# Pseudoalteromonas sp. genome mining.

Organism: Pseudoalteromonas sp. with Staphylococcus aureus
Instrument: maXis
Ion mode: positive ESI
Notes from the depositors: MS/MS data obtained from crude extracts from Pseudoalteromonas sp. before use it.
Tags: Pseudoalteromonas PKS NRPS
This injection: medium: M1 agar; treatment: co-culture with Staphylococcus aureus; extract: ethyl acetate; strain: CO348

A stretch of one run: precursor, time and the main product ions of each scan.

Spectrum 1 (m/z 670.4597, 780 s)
117.091 = 8.2
175.134 = 2.2
186.123 = 2.3
233.173 = 3.3
279.117 = 2.0
291.216 = 2.9
371.252 = 1.4
413.268 = 2.3
447.285 = 1.8
487.317 = 1.3
505.342 = 2.2
545.374 = 1.7
667.431 = 2.0
670.456 = 100.0

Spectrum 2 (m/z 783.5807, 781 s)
118.123 = 3.9
175.133 = 6.2
301.132 = 7.4
393.295 = 100.0
394.298 = 23.1
395.302 = 4.7
413.267 = 70.8
414.264 = 14.7
415.267 = 5.5
429.270 = 3.7
738.498 = 3.9
780.524 = 6.6
781.193 = 13.9
781.507 = 8.9

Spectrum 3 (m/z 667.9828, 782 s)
117.090 = 100.0
175.132 = 64.8
176.136 = 10.6
186.120 = 23.0
233.174 = 39.1
244.160 = 11.1
275.135 = 9.4
291.216 = 14.7
311.286 = 10.2
389.253 = 20.2
447.291 = 22.8
603.404 = 10.9
634.471 = 11.0
665.461 = 10.1

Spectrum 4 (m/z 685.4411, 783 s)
115.072 = 2.6
117.094 = 2.6
141.084 = 2.4
193.017 = 2.7
197.072 = 2.4
223.064 = 5.4
225.045 = 4.2
507.342 = 2.1
552.317 = 2.3
613.441 = 3.9
683.291 = 3.5
683.456 = 2.6
683.780 = 2.6
685.436 = 100.0

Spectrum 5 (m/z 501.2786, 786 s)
123.044 = 7.1
149.135 = 3.2
206.035 = 5.3
235.124 = 4.8
239.233 = 3.4
443.359 = 3.3
461.278 = 4.1
473.289 = 5.0
483.254 = 5.6
483.290 = 3.2
486.322 = 5.4
499.291 = 21.8
499.394 = 8.7
501.274 = 100.0

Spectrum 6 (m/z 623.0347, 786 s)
289.949 = 10.8
393.971 = 25.2
413.970 = 14.9
415.978 = 23.4
456.015 = 11.7
457.990 = 15.0
475.990 = 27.8
477.994 = 47.1
540.004 = 100.0
558.022 = 29.1
620.741 = 13.0
621.064 = 13.6
621.413 = 22.6
623.036 = 87.7

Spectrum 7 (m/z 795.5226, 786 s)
158.076 = 3.4
163.142 = 4.6
223.062 = 7.1
227.197 = 8.0
311.062 = 3.3
317.206 = 4.4
329.320 = 3.8
537.311 = 3.7
692.142 = 3.9
775.517 = 3.7
792.035 = 3.6
792.479 = 3.6
793.511 = 53.1
795.519 = 100.0

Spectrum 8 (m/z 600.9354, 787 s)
117.087 = 26.2
157.121 = 100.0
215.160 = 59.3
233.174 = 29.1
234.186 = 22.3
235.155 = 20.4
273.208 = 27.6
291.210 = 26.3
353.236 = 18.9
371.240 = 36.8
429.301 = 18.9
487.325 = 36.8
598.633 = 22.8
599.339 = 22.4

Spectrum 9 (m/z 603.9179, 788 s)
115.072 = 2.9
131.069 = 2.4
157.117 = 7.0
202.119 = 2.1
206.133 = 2.4
215.169 = 3.1
256.158 = 2.3
528.364 = 2.2
543.307 = 2.4
545.349 = 3.5
601.382 = 2.3
601.477 = 5.9
601.519 = 4.7
603.909 = 100.0

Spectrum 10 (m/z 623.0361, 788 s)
269.933 = 9.5
331.952 = 10.2
393.970 = 20.5
413.976 = 13.5
415.967 = 9.6
455.997 = 10.0
475.994 = 16.3
477.989 = 28.0
540.004 = 83.8
541.008 = 10.1
558.015 = 28.7
620.746 = 18.1
621.404 = 27.5
623.038 = 100.0

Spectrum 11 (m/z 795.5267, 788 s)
100.075 = 3.8
120.107 = 3.5
158.088 = 3.7
227.202 = 4.4
244.151 = 3.5
493.391 = 5.2
494.316 = 3.9
537.320 = 5.2
563.391 = 4.2
606.391 = 5.2
679.465 = 3.5
793.300 = 3.5
793.502 = 58.5
795.520 = 100.0

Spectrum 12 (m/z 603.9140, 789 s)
115.074 = 1.8
157.122 = 10.4
188.102 = 1.9
210.114 = 1.8
215.163 = 5.2
371.237 = 1.9
429.282 = 2.7
545.364 = 2.4
582.385 = 2.3
583.389 = 1.8
601.378 = 1.8
601.458 = 1.8
601.521 = 2.9
603.911 = 100.0

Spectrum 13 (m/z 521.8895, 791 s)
100.111 = 52.0
107.866 = 37.9
151.085 = 41.8
173.147 = 56.4
187.146 = 37.9
207.148 = 42.3
307.165 = 37.0
369.256 = 45.8
396.233 = 43.6
455.306 = 54.2
474.285 = 42.3
519.257 = 41.8
519.331 = 56.0
519.378 = 100.0

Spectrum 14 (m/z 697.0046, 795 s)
117.089 = 53.8
134.087 = 24.2
175.131 = 100.0
186.126 = 19.2
215.138 = 31.6
233.175 = 74.7
277.216 = 23.7
291.213 = 23.9
313.199 = 20.3
357.340 = 17.9
407.294 = 20.3
447.291 = 19.3
662.454 = 28.1
695.442 = 22.6

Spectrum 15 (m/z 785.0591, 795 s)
117.090 = 24.5
133.085 = 36.6
158.091 = 41.4
175.132 = 38.4
177.111 = 100.0
197.077 = 22.7
235.152 = 82.3
255.158 = 17.8
311.292 = 30.9
747.393 = 17.5
781.186 = 22.4
782.185 = 26.0
783.175 = 35.1
785.053 = 18.6

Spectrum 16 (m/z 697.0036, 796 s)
117.087 = 52.6
175.131 = 100.0
176.136 = 24.6
186.126 = 35.2
233.172 = 58.1
255.152 = 26.9
291.215 = 22.0
293.211 = 17.5
311.288 = 18.7
389.245 = 28.9
429.286 = 22.8
447.287 = 20.3
545.373 = 16.5
659.494 = 25.6

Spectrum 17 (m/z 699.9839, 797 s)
117.090 = 6.0
175.134 = 8.8
177.110 = 4.2
186.125 = 3.7
233.173 = 10.0
277.211 = 6.1
291.217 = 7.7
311.296 = 4.4
313.199 = 4.7
487.324 = 2.9
633.436 = 5.2
634.433 = 3.6
698.441 = 4.5
699.977 = 100.0

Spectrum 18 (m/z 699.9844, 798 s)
117.093 = 3.7
175.133 = 3.9
186.124 = 3.5
215.148 = 2.3
221.141 = 2.4
233.173 = 7.5
311.291 = 4.1
313.190 = 3.0
389.250 = 3.4
487.319 = 2.7
633.430 = 4.2
679.455 = 3.0
698.473 = 5.2
699.978 = 100.0

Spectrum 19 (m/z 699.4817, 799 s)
117.089 = 11.8
175.133 = 8.8
186.124 = 3.2
215.148 = 3.8
233.171 = 4.1
291.213 = 4.2
292.220 = 1.8
311.298 = 1.8
331.221 = 1.8
429.281 = 1.8
633.427 = 1.8
679.458 = 1.7
697.452 = 2.0
699.479 = 100.0

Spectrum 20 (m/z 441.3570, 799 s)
129.060 = 3.4
143.067 = 3.0
171.106 = 3.3
181.115 = 3.1
225.160 = 3.1
227.037 = 3.5
293.192 = 3.4
312.181 = 10.2
316.164 = 3.7
376.353 = 3.1
396.241 = 5.1
397.256 = 3.3
439.350 = 3.5
441.355 = 100.0

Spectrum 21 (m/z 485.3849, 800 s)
101.056 = 6.1
119.072 = 6.4
136.086 = 5.5
167.066 = 7.5
179.083 = 6.1
194.962 = 5.4
228.140 = 6.0
269.242 = 7.0
298.135 = 6.4
405.275 = 5.6
412.198 = 5.3
450.340 = 8.9
483.368 = 22.9
485.378 = 100.0

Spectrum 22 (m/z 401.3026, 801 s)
118.120 = 5.5
143.093 = 5.8
152.116 = 7.7
187.109 = 6.6
219.120 = 5.3
226.167 = 5.0
241.189 = 5.3
255.179 = 7.0
294.213 = 4.8
386.345 = 5.7
398.333 = 6.2
399.317 = 6.0
401.302 = 100.0

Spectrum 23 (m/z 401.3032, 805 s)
141.053 = 6.1
147.101 = 7.6
168.091 = 5.5
222.113 = 6.6
233.181 = 6.3
280.279 = 5.8
298.969 = 5.5
320.151 = 9.5
330.188 = 6.1
352.159 = 6.0
360.251 = 5.6
399.299 = 8.1
401.298 = 100.0

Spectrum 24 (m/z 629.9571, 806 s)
99.081 = 35.4
144.077 = 21.1
157.121 = 100.0
158.125 = 33.8
175.133 = 22.5
215.162 = 84.4
299.072 = 27.0
353.227 = 20.5
355.073 = 20.9
371.240 = 28.4
429.093 = 22.3
429.285 = 34.9
447.330 = 22.5
487.318 = 42.2

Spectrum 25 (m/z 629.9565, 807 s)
115.073 = 26.7
157.120 = 100.0
158.121 = 16.4
175.128 = 12.2
177.118 = 17.7
206.138 = 20.9
215.162 = 25.2
273.200 = 15.5
356.063 = 13.6
371.102 = 18.0
371.239 = 18.1
429.280 = 22.9
545.382 = 13.8
627.420 = 12.7

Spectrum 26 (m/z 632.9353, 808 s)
157.121 = 8.2
206.140 = 3.7
215.162 = 3.8
235.158 = 1.8
273.205 = 1.3
313.192 = 1.4
331.248 = 1.7
353.223 = 1.6
371.232 = 1.9
429.278 = 1.8
469.313 = 1.7
487.327 = 1.8
631.408 = 2.9
632.930 = 100.0

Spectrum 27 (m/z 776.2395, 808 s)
223.062 = 30.8
225.042 = 9.9
281.049 = 14.7
285.009 = 21.8
299.061 = 36.2
341.016 = 19.1
355.069 = 100.0
356.069 = 28.4
357.068 = 13.3
359.027 = 31.5
371.100 = 26.8
372.101 = 9.1
429.085 = 14.5
445.113 = 9.4

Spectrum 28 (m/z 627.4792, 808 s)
99.078 = 20.1
157.120 = 100.0
158.126 = 12.3
175.134 = 15.4
215.161 = 35.1
233.174 = 13.7
273.207 = 23.9
353.233 = 13.2
371.240 = 25.5
487.321 = 16.6
624.021 = 15.7
625.411 = 14.9
625.466 = 18.0
625.733 = 39.8

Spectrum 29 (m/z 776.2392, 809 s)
223.061 = 26.4
225.047 = 10.9
266.995 = 13.5
281.048 = 19.0
285.009 = 26.0
297.082 = 9.8
299.060 = 42.9
341.015 = 21.3
355.067 = 100.0
356.071 = 28.1
357.066 = 14.6
359.026 = 35.8
371.100 = 25.6
429.088 = 20.5

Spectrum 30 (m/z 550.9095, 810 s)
115.106 = 30.1
125.128 = 38.3
173.150 = 100.0
207.028 = 31.2
231.189 = 72.0
254.959 = 41.2
255.166 = 35.1
270.142 = 31.5
387.249 = 29.7
451.307 = 29.7
505.332 = 40.1
549.276 = 29.0
549.302 = 33.7
549.385 = 39.8

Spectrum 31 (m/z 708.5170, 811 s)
149.090 = 9.4
227.811 = 6.4
440.207 = 10.2
495.266 = 78.2
496.272 = 29.7
551.330 = 100.0
552.325 = 22.4
553.327 = 8.3
607.387 = 86.4
608.399 = 53.7
609.403 = 8.5
663.459 = 57.2
664.461 = 39.3
665.470 = 7.7

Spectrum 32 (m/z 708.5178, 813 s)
439.191 = 22.1
440.216 = 8.7
495.266 = 89.9
496.262 = 43.3
551.328 = 100.0
552.331 = 55.8
553.341 = 10.2
607.393 = 87.4
608.394 = 40.3
609.394 = 12.8
663.454 = 94.4
664.457 = 34.3
665.459 = 18.9
708.511 = 37.3

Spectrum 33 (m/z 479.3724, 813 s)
139.091 = 4.2
144.091 = 5.4
164.068 = 13.2
165.061 = 4.2
197.111 = 4.2
217.071 = 4.3
217.096 = 3.9
225.043 = 4.9
257.186 = 4.2
287.193 = 5.2
299.055 = 4.7
322.147 = 4.6
443.259 = 4.9
479.370 = 100.0

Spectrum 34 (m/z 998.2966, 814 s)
223.060 = 18.3
281.049 = 27.5
285.010 = 15.6
299.060 = 35.7
341.018 = 17.1
355.069 = 100.0
356.069 = 31.1
357.066 = 18.3
359.027 = 36.8
371.099 = 58.9
372.103 = 19.3
429.089 = 36.3
430.086 = 18.1
445.116 = 23.9

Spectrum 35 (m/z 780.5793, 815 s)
117.064 = 10.1
118.120 = 100.0
119.121 = 8.0
252.989 = 7.7
254.965 = 19.3
256.970 = 8.1
282.052 = 8.0
355.070 = 15.5
356.066 = 9.6
474.321 = 7.4
491.289 = 8.6
551.342 = 8.9
777.590 = 8.3
778.503 = 8.2

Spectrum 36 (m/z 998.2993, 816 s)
223.063 = 15.6
281.050 = 12.1
285.007 = 11.6
299.061 = 26.5
341.015 = 18.5
355.069 = 100.0
356.070 = 29.7
357.071 = 17.6
359.029 = 27.6
371.101 = 44.8
372.100 = 17.5
429.088 = 31.6
430.087 = 12.9
445.118 = 16.4

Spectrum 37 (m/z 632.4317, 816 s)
146.098 = 11.5
157.120 = 15.7
211.081 = 11.2
236.150 = 9.2
357.047 = 11.1
371.106 = 9.5
371.236 = 9.9
377.075 = 9.1
430.084 = 9.4
487.330 = 10.0
629.446 = 10.8
630.420 = 17.2
630.486 = 12.7
632.426 = 100.0

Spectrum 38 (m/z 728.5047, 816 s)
186.125 = 3.1
685.435 = 100.0
686.438 = 47.7
687.444 = 13.1
688.445 = 3.5
725.349 = 3.2
726.350 = 3.1
726.540 = 2.3
728.499 = 38.4

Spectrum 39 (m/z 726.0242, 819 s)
117.087 = 34.3
146.113 = 7.3
175.133 = 16.6
186.106 = 7.4
215.147 = 6.3
233.168 = 7.1
255.158 = 6.8
291.216 = 19.9
389.242 = 8.2
685.433 = 100.0
686.444 = 33.2
687.432 = 5.3
723.297 = 4.8
726.014 = 6.2

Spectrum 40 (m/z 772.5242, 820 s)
117.088 = 9.3
131.091 = 7.8
147.096 = 14.2
230.152 = 5.9
263.172 = 7.4
297.080 = 7.1
343.201 = 7.4
355.059 = 7.0
356.067 = 6.2
371.101 = 6.9
477.301 = 5.9
770.459 = 6.8
770.538 = 9.1
772.526 = 100.0

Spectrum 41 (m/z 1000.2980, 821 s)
223.062 = 15.8
281.050 = 26.4
297.083 = 15.9
299.061 = 29.8
355.070 = 100.0
356.067 = 36.3
357.067 = 43.9
359.028 = 31.5
371.098 = 54.6
372.100 = 22.4
373.096 = 28.7
429.090 = 59.4
430.087 = 15.1
445.112 = 22.2

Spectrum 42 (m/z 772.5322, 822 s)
101.057 = 5.7
131.071 = 6.2
147.103 = 15.8
205.139 = 12.1
223.063 = 6.3
233.173 = 5.3
355.070 = 7.6
361.214 = 6.6
371.099 = 6.4
489.832 = 6.0
503.320 = 5.2
680.475 = 5.9
769.572 = 8.0
772.526 = 100.0

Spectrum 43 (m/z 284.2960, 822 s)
102.093 = 3.7
109.064 = 2.5
114.091 = 3.4
116.103 = 3.0
126.089 = 7.3
140.105 = 2.6
144.968 = 2.8
158.147 = 2.5
209.103 = 3.4
225.159 = 21.9
230.873 = 2.8
237.116 = 2.6
239.131 = 3.5
284.293 = 100.0

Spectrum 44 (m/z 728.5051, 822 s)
117.092 = 2.5
175.134 = 4.3
176.128 = 1.8
186.122 = 4.4
233.173 = 4.2
291.218 = 2.9
313.200 = 2.7
447.283 = 2.5
603.398 = 1.8
685.445 = 15.1
725.562 = 1.8
726.355 = 2.0
726.390 = 2.8
728.497 = 100.0

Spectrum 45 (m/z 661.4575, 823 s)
157.118 = 12.5
177.110 = 4.7
187.125 = 5.3
208.125 = 6.3
273.208 = 7.0
287.144 = 4.5
380.240 = 5.2
452.677 = 4.4
495.265 = 7.3
607.378 = 4.9
645.414 = 4.7
659.431 = 17.5
659.764 = 13.0
661.451 = 100.0

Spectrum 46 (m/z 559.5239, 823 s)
114.090 = 4.1
173.081 = 4.7
209.117 = 4.2
251.018 = 4.9
288.160 = 3.1
457.285 = 3.0
556.436 = 5.3
557.406 = 3.7
559.518 = 100.0

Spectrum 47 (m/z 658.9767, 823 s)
101.098 = 31.9
124.077 = 28.7
157.120 = 100.0
179.107 = 34.0
184.110 = 29.5
201.129 = 28.2
215.168 = 45.7
233.180 = 29.2
237.170 = 28.2
429.288 = 33.2
525.854 = 35.0
619.495 = 59.5
621.400 = 32.9
655.741 = 29.2

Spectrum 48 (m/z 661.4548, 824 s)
157.119 = 7.3
177.119 = 5.4
206.134 = 2.3
277.219 = 3.5
377.263 = 2.1
411.267 = 2.3
429.285 = 2.6
438.301 = 3.2
620.504 = 2.6
640.927 = 2.1
659.418 = 4.2
659.465 = 4.2
659.755 = 4.4
661.448 = 100.0

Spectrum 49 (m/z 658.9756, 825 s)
117.089 = 16.6
157.119 = 100.0
168.108 = 11.7
197.104 = 11.2
233.168 = 21.5
273.206 = 12.2
291.224 = 14.2
389.242 = 15.4
429.277 = 14.9
487.322 = 13.7
541.818 = 12.4
640.428 = 13.3
656.094 = 13.5
656.428 = 11.4

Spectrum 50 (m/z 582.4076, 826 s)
115.113 = 2.4
155.116 = 3.0
173.150 = 7.7
174.168 = 2.5
175.134 = 3.3
185.137 = 2.6
282.280 = 8.9
297.242 = 2.9
299.302 = 3.6
333.211 = 2.9
537.545 = 2.7
579.346 = 2.6
580.535 = 2.5
582.405 = 100.0

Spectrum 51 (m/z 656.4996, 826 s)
117.086 = 12.7
157.123 = 100.0
215.161 = 34.6
223.138 = 9.2
233.174 = 18.7
313.193 = 14.4
313.216 = 10.1
321.244 = 13.2
353.233 = 9.2
487.327 = 20.2
619.505 = 15.3
620.487 = 21.2
654.505 = 12.2
654.755 = 41.0

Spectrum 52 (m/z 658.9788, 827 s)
99.079 = 14.5
157.121 = 100.0
175.131 = 21.2
177.123 = 21.4
215.163 = 47.0
233.173 = 15.1
295.205 = 16.9
429.276 = 22.3
487.320 = 24.2
585.399 = 15.2
619.482 = 24.9
620.503 = 27.5
640.402 = 14.6
655.426 = 21.5

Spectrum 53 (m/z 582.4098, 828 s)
115.111 = 1.5
173.151 = 3.4
214.163 = 2.2
244.158 = 1.4
255.160 = 1.5
272.087 = 1.5
282.279 = 3.7
313.280 = 1.7
505.336 = 1.5
523.257 = 2.6
537.535 = 4.1
579.200 = 1.5
580.375 = 1.4
582.405 = 100.0

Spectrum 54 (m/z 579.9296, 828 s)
115.112 = 98.4
117.091 = 78.7
173.158 = 100.0
185.128 = 37.9
195.129 = 36.0
214.162 = 41.7
234.173 = 31.2
347.272 = 32.8
459.815 = 30.9
537.544 = 40.1
543.401 = 36.3
561.413 = 33.1
577.309 = 41.1
577.368 = 32.8

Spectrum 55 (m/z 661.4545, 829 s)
99.083 = 1.1
115.074 = 1.3
117.091 = 0.8
157.122 = 6.0
215.163 = 1.6
235.160 = 1.1
295.181 = 1.0
371.241 = 1.2
429.278 = 2.9
447.294 = 0.9
658.996 = 0.9
659.431 = 1.6
659.767 = 1.2
661.449 = 100.0

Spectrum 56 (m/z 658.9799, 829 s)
117.091 = 11.2
157.121 = 100.0
158.130 = 11.9
206.142 = 18.4
215.164 = 39.9
273.212 = 16.0
429.282 = 15.4
487.321 = 18.7
619.496 = 25.0
620.492 = 21.8
621.498 = 10.3
655.444 = 12.7
655.758 = 13.6
657.469 = 15.2

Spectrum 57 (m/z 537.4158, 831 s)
255.159 = 2.0
256.159 = 1.5
279.145 = 1.6
281.294 = 13.2
282.282 = 42.1
283.279 = 6.9
285.049 = 1.3
299.303 = 12.2
300.309 = 4.9
396.987 = 1.3
425.271 = 1.3
520.519 = 1.5
522.360 = 1.6
537.411 = 100.0

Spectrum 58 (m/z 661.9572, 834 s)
103.128 = 2.3
157.093 = 2.5
157.126 = 4.9
206.136 = 3.3
233.169 = 2.7
238.142 = 2.4
371.238 = 3.2
429.273 = 2.2
505.333 = 4.0
620.501 = 2.1
659.420 = 6.2
659.754 = 6.9
660.090 = 3.6
661.951 = 100.0

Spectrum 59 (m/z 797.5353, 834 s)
171.115 = 5.5
227.200 = 17.0
228.203 = 7.5
296.173 = 4.6
389.210 = 4.7
425.072 = 6.8
435.329 = 5.0
468.300 = 4.6
478.267 = 7.1
794.491 = 6.2
795.033 = 8.9
795.331 = 6.3
795.526 = 43.9
797.530 = 100.0

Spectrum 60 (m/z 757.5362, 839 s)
117.089 = 6.0
206.077 = 2.2
223.054 = 5.0
224.063 = 3.7
227.196 = 4.7
267.243 = 2.6
291.215 = 3.7
353.328 = 2.5
367.194 = 2.2
691.495 = 2.3
754.272 = 2.5
754.581 = 2.5
755.454 = 3.3
757.536 = 100.0
